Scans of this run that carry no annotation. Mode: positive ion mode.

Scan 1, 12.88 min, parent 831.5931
strong (>30%): 831.5925
medium (5-30%): 277.1057 295.1180 299.0632 306.1743 334.1659 658.4293 719.4698 720.4708 770.5527 771.5574 828.5620 829.5718
weak (<5%): 149.0437 221.0843 281.0529 282.0597 288.1601 337.1268 355.0712 356.0697 580.4296

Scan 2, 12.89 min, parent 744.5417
strong (>30%): 233.0812 251.0916 269.1026 687.4837 742.5247 744.5393
medium (5-30%): 187.0748 205.0863 223.0974 252.0958 270.1070 308.1494 463.2329 502.4479 572.3929 575.3551 635.3796 684.5207 688.4809 740.6775 741.6796 742.6859

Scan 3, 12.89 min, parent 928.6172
strong (>30%): 928.6128
medium (5-30%): 124.0887 280.1727 305.1031 308.1660 326.1708 344.1868 354.1644 372.1818 390.1913 391.1987 565.2782 566.2805 591.2642 651.3243 653.3306 756.4699 844.5842 868.5886 869.6125 871.5722 926.6619

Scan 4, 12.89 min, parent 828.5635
strong (>30%): 221.0841 334.1673 355.0702 719.4703 720.4717 770.5552 825.5957 826.6013 828.5591
medium (5-30%): 253.1136 285.1015 288.1624 295.1216 299.0609 477.3185 486.2843 486.3559 541.3066 549.2647 598.4093 718.4550 771.5526

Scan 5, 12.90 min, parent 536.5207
strong (>30%): 282.2776 534.5021 536.5198
medium (5-30%): 109.1010 151.1423 177.0937 191.1042 197.1260 267.2043 271.1131 281.3033 283.2843 336.8038 435.3626 437.3367 453.7876 471.7885 533.4070 533.4884 534.3463 534.4242

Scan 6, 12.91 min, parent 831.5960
strong (>30%): 831.5969
medium (5-30%): 221.0830 239.0955 259.0954 277.1046 281.0480 288.1574 295.1188 334.1660 355.0703 719.4678 720.4719 770.5497 828.5623 829.5623
weak (<5%): 296.1149 299.0617 353.1750 486.2794 549.2563 721.4717 774.5280

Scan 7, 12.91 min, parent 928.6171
strong (>30%): 390.1901 928.6127
medium (5-30%): 305.0978 323.1147 344.1867 345.1902 354.1679 372.1812 520.2444 565.2795 652.3387 653.3228 654.3152 756.4687 808.5509 868.5994 869.5930 871.6364 872.6285 926.6685
weak (<5%): 327.1781 925.6335

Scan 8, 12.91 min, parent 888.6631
strong (>30%): 609.2736 610.2762 885.5930 888.6600
medium (5-30%): 408.2839 536.2323 547.2710 548.2618 549.2467 550.2501 551.2521 559.2703 560.2734 594.2675 606.2819 607.2923 608.2870 635.3059 663.3959 723.6060 775.5286 886.5934

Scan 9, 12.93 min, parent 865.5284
strong (>30%): 146.1179 533.2526 587.2270 588.2278 592.2694 593.2780 862.5777 865.5200
medium (5-30%): 173.0609 261.0856 289.0690 381.1565 477.3172 531.2314 534.2556 543.2340 591.2542 600.5203 693.3937 802.5431 861.5797 863.5887

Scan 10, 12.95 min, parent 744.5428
strong (>30%): 251.0926 269.1038 744.5399
medium (5-30%): 205.0863 233.0813 244.1339 262.1429 290.1386 308.1514 502.4463 572.3909 575.3581 630.3984 632.4131 635.3740 684.5193 685.5193 687.4788 688.4919 740.6758 741.6810 742.5240

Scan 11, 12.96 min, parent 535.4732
strong (>30%): 535.4705
medium (5-30%): 282.2795 532.4869 533.3625 533.4953
weak (<5%): 173.1367 225.1458 269.1522 283.2891 285.1103 287.1771 318.7892 336.7952 438.3932 451.7900 489.8031 516.4394 532.3778 532.5693 533.3167 533.8157

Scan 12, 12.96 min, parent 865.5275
strong (>30%): 146.1158 533.2605 587.2274 592.2715 593.2743 865.5209
medium (5-30%): 109.0776 307.0856 335.1875 466.3100 477.3267 478.3255 499.2359 500.2398 525.2303 534.2592 543.2328 588.2314 589.2329 801.5532 862.5673 863.5852

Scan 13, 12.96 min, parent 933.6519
strong (>30%): 565.2816 653.3286 929.6267 930.6362 931.6378 933.6459
medium (5-30%): 122.0984 277.1104 305.1032 323.1115 345.1862 373.1924 451.2476 461.2302 566.2859 587.2155 652.3222 654.3301 870.5698 871.5694 871.6422 872.6490

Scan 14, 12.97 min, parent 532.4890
strong (>30%): 530.4723 532.4886
medium (5-30%): 123.1003 125.1365 159.1458 164.1701 237.1123 269.2236 297.2573 305.2122 318.7906 363.8407 489.7995 491.3399 509.3382 529.4042 529.5349 530.3941

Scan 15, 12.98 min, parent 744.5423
strong (>30%): 251.0913 744.5389
medium (5-30%): 205.0861 223.0993 252.0950 262.1456 269.1030 308.1490 502.4477 503.4495 572.3928 573.3921 630.4031 632.4132 635.3796 684.5179 685.5220 687.4879 740.6804 741.6836 742.5242 742.6841

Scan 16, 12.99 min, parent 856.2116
strong (>30%): 856.2118
medium (5-30%): 137.1054 225.0474 283.0479 285.0074 297.0821 299.0645 300.0677 301.0559 341.0211 355.0642 357.0698 360.0441 371.1038 372.0990 447.1238 579.2487 580.2684 852.5471 853.6108 854.2345 854.6855

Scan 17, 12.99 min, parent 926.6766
strong (>30%): 122.0955 323.1151 372.1833 408.1995 479.3079 505.2099 520.2473 565.2849 566.2882 593.3189 594.3221 652.3246 653.3345 654.3204 759.4976 868.5950 869.6069 870.5703 871.5852 871.6060 923.6315 926.6723

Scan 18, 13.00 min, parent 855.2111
strong (>30%): 855.2079
medium (5-30%): 217.1055 223.0666 267.0030 285.0101 287.0056 299.0600 301.0633 355.0686 356.0673 357.0725 361.0299 371.1021 372.0999 373.1049 447.1173 517.2592 578.1234 579.1233 579.2649 851.5695 853.6043

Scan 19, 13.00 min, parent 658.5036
strong (>30%): 225.0761 437.2164 489.3194 549.3376 656.4863 658.5033
medium (5-30%): 161.0606 179.0704 197.0820 207.0664 208.0673 226.0816 243.0857 325.0912 377.1922 432.2358 438.2188 467.3369 546.3754 550.3461 601.4448 602.4432

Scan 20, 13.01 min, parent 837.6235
strong (>30%): 503.2447 565.2441
medium (5-30%): 254.1534 282.1504 300.1602 318.1694 328.1545 346.1660 364.1740 521.2554 564.2419 670.4253 730.4449 782.5567 783.5613 837.6144
weak (<5%): 272.1591 476.3061 610.4009 833.6016 834.6115 835.5537

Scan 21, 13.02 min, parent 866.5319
strong (>30%): 146.1188 533.2545 587.2241 592.2683 593.2802
medium (5-30%): 274.1503 279.0920 346.1702 381.1512 499.2434 511.2827 515.2571 534.2574 543.2410 588.2349 589.2278 591.2482 594.2845 605.2448 661.4650 863.6553 866.5250

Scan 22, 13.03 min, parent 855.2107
strong (>30%): 855.2036
medium (5-30%): 217.1022 225.0433 248.8315 301.0555 343.0194 355.0692 356.0693 357.0648 357.1021 360.0252 371.1023 372.0976 517.2565 535.2717 579.2595 817.1848 818.2288 851.5651 852.2571 853.5349 853.7009

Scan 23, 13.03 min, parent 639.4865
strong (>30%): 225.0773
medium (5-30%): 119.0844 133.0623 146.1155 151.0770 161.0596 162.0601 165.0553 179.0709 189.0570 197.0809 207.0639 226.0781 243.0850 264.1277 264.2715 282.1286 355.2123 356.2164 467.3358 468.3446 637.5436

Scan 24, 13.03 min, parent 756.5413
strong (>30%): 320.1466 756.5382
medium (5-30%): 118.1210 225.0823 236.1518 246.1495 274.1418 302.1371 317.1704 321.1528 472.2708 474.4229 502.4418 584.3878 585.3851 644.4124 645.4192 697.5154 754.5566 754.6896
weak (<5%): 228.1370 696.5197

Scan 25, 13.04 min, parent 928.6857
strong (>30%): 305.1023 323.1133 372.1807 565.2817 593.3099 652.3278 653.3325 871.5670 926.6742 928.6827
medium (5-30%): 309.2214 362.1590 451.2399 520.2502 566.2885 654.3398 844.5915 870.5754 870.6428 871.6238 872.6248 926.6633

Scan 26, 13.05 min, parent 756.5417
strong (>30%): 320.1511 756.5411
medium (5-30%): 122.0963 246.1467 256.1354 274.1445 302.1414 317.1751 321.1528 472.2691 502.4486 584.3917 644.4198 696.5155 697.5218 754.6943
weak (<5%): 118.1251 228.1384 292.1522 473.2720 585.3976 645.4140

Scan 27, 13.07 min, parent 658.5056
strong (>30%): 207.0658 225.0770 658.5029
medium (5-30%): 161.0578 179.0708 189.0545 226.0793 355.2081 377.1952 434.2508 437.2125 467.3360 489.3189 546.3783 547.3853 549.3423 579.4653 601.4453 602.4453 656.4981
weak (<5%): 197.0816 490.3229

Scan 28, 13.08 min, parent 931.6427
strong (>30%): 653.3331 931.6411
medium (5-30%): 259.0927 305.1001 323.1134 492.2547 565.2878 566.2881 593.3119 594.3121 652.3276 654.3385 869.6313 870.5715 871.5707 871.6265 873.6146 928.6868 929.6487
weak (<5%): 342.1270 567.2869 655.3257

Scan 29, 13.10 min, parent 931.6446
strong (>30%): 931.6400
medium (5-30%): 305.1008 306.1041 323.1112 565.2786 593.3174 652.3269 653.3325 654.3355 868.6621 871.6290 872.6293 928.6110 928.6877 929.6478 929.6614
weak (<5%): 259.0999 493.2506 566.2856 607.2659 819.5187 927.6656

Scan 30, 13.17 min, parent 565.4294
strong (>30%): 562.5300 565.4248
medium (5-30%): 149.0954 151.1101 282.2777 283.1698 287.1697 293.2217 294.1747 299.3081 306.1581 310.3055 311.2900 325.1409 523.4052 545.4589 562.4421 562.8520 563.3963 563.4359 563.5357
weak (<5%): 309.3307

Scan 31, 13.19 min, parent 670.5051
strong (>30%): 558.3770 559.3826 670.5039
medium (5-30%): 334.1299 335.1260 428.2400 446.2511 447.2584 560.3821
weak (<5%): 111.0378 122.0987 177.0911 193.0846 259.1438 316.1111 337.2510 374.2083 454.4012 486.3453 497.3871 531.3493 668.6130

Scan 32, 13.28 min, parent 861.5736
strong (>30%): 861.5661
medium (5-30%): 123.0007 217.0774 247.0970 269.0825 293.1029 293.1722 294.0945 311.1106 324.2305 351.1094 376.1457 407.1688 519.2861 579.2662 580.2643 801.5616 802.5415 803.5822 858.6394 859.5589 859.6114

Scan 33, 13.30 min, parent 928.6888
strong (>30%): 653.3262 928.6786
medium (5-30%): 323.1111 371.0993 565.2756 591.2566 593.3178 594.3077 607.2606 651.2644 651.3110 652.3286 654.3378 812.7181 847.6030 847.6574 869.6288 873.6315 925.5458 925.7094 926.6583

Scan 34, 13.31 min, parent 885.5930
strong (>30%): 591.2621 606.2847 607.2896 608.2952 609.2740 885.5933
medium (5-30%): 516.2289 519.2468 531.2401 532.2421 533.2496 534.2549 547.2709 548.2548 549.2546 550.2509 590.2556 592.2704 593.2665 610.2732 775.5409 883.5582

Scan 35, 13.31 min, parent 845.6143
strong (>30%): 503.2384 565.2471 566.2493 843.5436 843.6049 845.6128
medium (5-30%): 272.2080 279.0797 380.2041 504.2491 505.2892 521.2557 564.2601 567.2508 622.3939 671.4654 731.4850 733.4818 734.4926 761.5970 783.5924 842.6512

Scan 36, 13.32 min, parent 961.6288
strong (>30%): 349.1314 958.6584 959.6647 961.6258
medium (5-30%): 141.0598 257.1220 285.1164 303.1245 331.1200 367.1445 423.2030 549.2516 608.2700 609.2584 643.2014 841.5709 887.5714 888.5693 898.6357 901.5968 902.6068 957.6502

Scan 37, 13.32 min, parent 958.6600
strong (>30%): 956.6400 958.6611
medium (5-30%): 285.1095 303.1252 313.1071 321.1385 326.1791 331.1184 349.1275 350.1300 405.1793 550.2458 608.2711 609.2739 678.2974 846.5331 887.5825 888.5680 901.6007 902.6113 954.6763 955.6125

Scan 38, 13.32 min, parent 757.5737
strong (>30%): 757.5740
medium (5-30%): 175.1287 223.0620 233.1396 299.0568 431.2491 432.2325 433.2553 502.4429 503.4472 515.3823 516.4023 645.4555 646.4520 753.6350 754.6866 755.4836 755.5517 755.6936
weak (<5%): 169.1406 543.3794 586.8966

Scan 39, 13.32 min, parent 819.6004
strong (>30%): 535.2665 536.2751 537.2764 815.5754 816.5746 817.5805
medium (5-30%): 448.2339 508.2814 519.2608 534.2587 536.3452 538.2795 539.2803 815.6721 816.6772 817.6536 819.5936
weak (<5%): 434.2584 507.2732 521.2798 539.3306 761.6075

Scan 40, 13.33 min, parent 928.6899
strong (>30%): 593.3159 652.3275 653.3325 654.3376 928.6837
medium (5-30%): 128.1153 305.1048 323.1152 324.1134 349.1780 372.0988 379.3786 505.2264 594.3204 610.8821 635.3033 653.1809 816.5439 871.6313 924.8380 926.5220 927.1741

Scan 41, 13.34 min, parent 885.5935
strong (>30%): 606.2834 607.2957 885.5917
medium (5-30%): 531.2419 533.2701 534.2599 547.2740 548.2793 559.2431 591.2599 592.2623 608.2938 609.2783
weak (<5%): 146.1183 459.2072 521.2761 532.2408 550.2579 561.2649 606.3648 610.2690 870.5637

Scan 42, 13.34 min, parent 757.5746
strong (>30%): 757.5732
medium (5-30%): 223.0657 225.0406 299.0630 355.0712 431.2501 432.2523 474.4175 475.4324 502.4525 504.4544 515.3816 645.4423 646.4485 753.6576 754.6898 755.6894
weak (<5%): 145.1090 175.1001 285.0405 372.0960 755.5582

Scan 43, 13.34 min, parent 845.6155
strong (>30%): 843.5519 843.6158 845.6149
medium (5-30%): 176.0990 223.2192 279.0914 305.1548 497.3491 503.2392 504.2458 521.2565 522.2584 565.2483 566.2501 568.2456 649.4863 673.4603 675.4893 734.5102 783.5853 816.3671 842.6525

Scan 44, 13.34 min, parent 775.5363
strong (>30%): 775.5380
medium (5-30%): 130.1677 247.0603 415.1653 514.4048 551.2768 577.7717 663.4088 663.4749 663.8094 664.4091 773.5725
weak (<5%): 265.0706 608.3432 665.4281 715.5711 719.4766 735.5931 772.5636 773.4300 774.0107

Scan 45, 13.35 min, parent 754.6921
strong (>30%): 502.4447 515.3829 645.4498 754.6959
medium (5-30%): 144.1069 207.0356 236.1508 288.2000 307.0814 320.1069 432.2427 433.2552 474.4213 475.3988 503.4489 516.4703 545.3584 601.4674 751.6805 752.5298 752.6593

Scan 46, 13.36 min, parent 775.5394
strong (>30%): 775.5378
medium (5-30%): 605.4037 663.4084 664.4133 665.4248 719.4609 773.5928
weak (<5%): 85.9482 236.1576 239.0922 257.1129 265.0757 267.0869 392.2869 502.4140 514.4105 535.2850 551.2830 589.3268 590.3485 730.6191 773.4298

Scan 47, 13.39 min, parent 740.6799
strong (>30%): 502.4460 740.6757
medium (5-30%): 122.0948 144.1015 146.1192 185.1346 239.0557 369.1820 456.3749 488.3774 500.3946 503.4485 504.4594 521.3211 633.4380 736.5054 737.5016 737.6463 738.5104

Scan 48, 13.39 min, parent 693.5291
strong (>30%): 693.5270
medium (5-30%): 106.0681 122.0964 280.2296 411.2766 690.4470 690.5168 690.5558 691.4547

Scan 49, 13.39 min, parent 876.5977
strong (>30%): 323.1137 593.2767 872.6273 873.6238 874.6289 876.5943
medium (5-30%): 260.0952 277.1080 305.1021 324.1159 325.1201 361.1673 362.1573 374.1918 534.2670 594.2836 595.2759 704.4501 812.5916 815.5654 816.5627 817.5795

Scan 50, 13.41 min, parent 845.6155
strong (>30%): 845.6064
medium (5-30%): 235.0925 279.0840 297.0934 503.2380 504.2410 565.2393 674.4733 733.4829 734.4931 785.5786 842.6451 843.6057
weak (<5%): 145.0960 233.0816 306.1402 323.1629 503.2847 562.3409 673.4630 786.5995 843.5281

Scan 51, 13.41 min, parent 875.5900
strong (>30%): 872.6124 873.6185 875.5806
medium (5-30%): 231.1008 259.0931 295.1205 305.1041 316.1562 323.1113 374.1880 420.2052 533.2460 534.2581 592.2665 593.2764 594.2745 595.2829 763.4635 815.5575 816.5490 816.5861 871.5714

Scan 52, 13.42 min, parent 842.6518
strong (>30%): 235.0966 279.0860 842.6461
medium (5-30%): 207.0996 208.1042 297.0948 298.0988 476.3117 561.3445 565.2399 566.2452 671.4627 673.4650 731.4734 733.4860 734.4980 761.6273 783.5787 785.5890 786.5955 839.6697 840.6403

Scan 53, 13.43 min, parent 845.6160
strong (>30%): 845.6107
medium (5-30%): 207.1014 279.0868 297.0989 673.4672 733.4838 785.5891 842.6456 843.6038
weak (<5%): 208.1032 235.0939 251.0914 407.2944 503.2415 561.3396 565.2440 566.2471 621.3609 674.4557 734.4874 783.5796 786.5880

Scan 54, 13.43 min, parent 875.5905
strong (>30%): 872.6091 875.5823
medium (5-30%): 231.1043 259.0945 305.0995 323.1120 324.1145 362.1603 533.2549 592.2664 593.2746 594.2777 815.5641 816.5685 871.5750 873.6250
weak (<5%): 288.1660 295.1143 420.1969 595.2761 703.4417 871.6694

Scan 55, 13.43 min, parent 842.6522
strong (>30%): 279.0847 297.0943 733.4824 734.4877 785.5879 842.6474
medium (5-30%): 187.0724 207.1012 217.0880 235.0933 261.0793 280.0900 305.1717 323.1579 561.3381 565.2446 673.4675 784.5938 786.5987 839.5565 839.6794 840.6710

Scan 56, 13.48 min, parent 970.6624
strong (>30%): 970.6594
medium (5-30%): 146.1161 280.1631 309.2778 354.1728 380.1302 400.1823 418.1851 419.1877 858.5580 910.6318 911.6205 911.6689 912.6807 967.6515
weak (<5%): 591.2685 695.3759 716.4399 798.5382

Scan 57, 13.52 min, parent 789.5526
strong (>30%): 786.5895 789.5479
medium (5-30%): 207.1037 235.0985 272.1783 279.0884 280.1010 297.0957 547.2946 566.3079 604.3518 617.4086 618.4553 677.4231 678.4519 679.4301 708.5659 729.5308 730.5299 785.5907 786.0493 787.5912

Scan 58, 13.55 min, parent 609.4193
strong (>30%): 609.4156
medium (5-30%): 606.5956 607.6042
weak (<5%): 122.0965 128.1114 136.1101 146.1172 237.1290 239.1146 268.3195 362.2215 369.2025 590.5541 606.5042 607.4361 607.5087

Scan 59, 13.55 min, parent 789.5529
strong (>30%): 789.5459
medium (5-30%): 279.0856 548.4026 562.3279 617.4030 674.4600 677.4222 729.5264 730.5284 786.5790 787.5831 787.6550
weak (<5%): 160.0850 261.0739 280.0890 505.2747 547.2855 565.3046 566.3122 675.4595 785.6255 787.7286

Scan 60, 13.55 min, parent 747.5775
strong (>30%): 747.5696
medium (5-30%): 134.1196 488.4023 523.3200 524.3303 633.4282 635.4460 636.4597 725.4769 744.5895 745.5574
weak (<5%): 634.4480 743.5571

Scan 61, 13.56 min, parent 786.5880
strong (>30%): 279.0861 677.4222 784.5679 786.5859
medium (5-30%): 161.0956 164.1517 177.0969 235.1001 261.0728 280.0996 297.1004 298.1000 518.3963 565.3019 617.3959 652.5120 672.4382 674.4648 675.4575 676.4531 678.4274 729.5250

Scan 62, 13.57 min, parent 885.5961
strong (>30%): 606.2811 607.2895 608.2903 885.5851
medium (5-30%): 303.1757 355.0625 374.1530 376.2340 531.2250 534.2576 547.2676 548.2718 591.2620 608.3516 609.2953
weak (<5%): 328.1602 473.2350 533.2474 535.2694 590.2759 610.3150 776.3265

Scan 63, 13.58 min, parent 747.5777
strong (>30%): 635.4443 747.5714
medium (5-30%): 394.2079 488.3869 521.3217 523.3169 524.3312 634.4158 636.4543 744.5438 745.4828 745.5552 745.6098
weak (<5%): 743.5718

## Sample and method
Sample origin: Cyanobacteria
Instrument: maXis
Preparation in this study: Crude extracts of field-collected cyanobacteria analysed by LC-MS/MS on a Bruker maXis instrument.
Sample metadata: method: maXis LC-MS/MS; material: field-collected marine cyanobacteria crude extract
Project: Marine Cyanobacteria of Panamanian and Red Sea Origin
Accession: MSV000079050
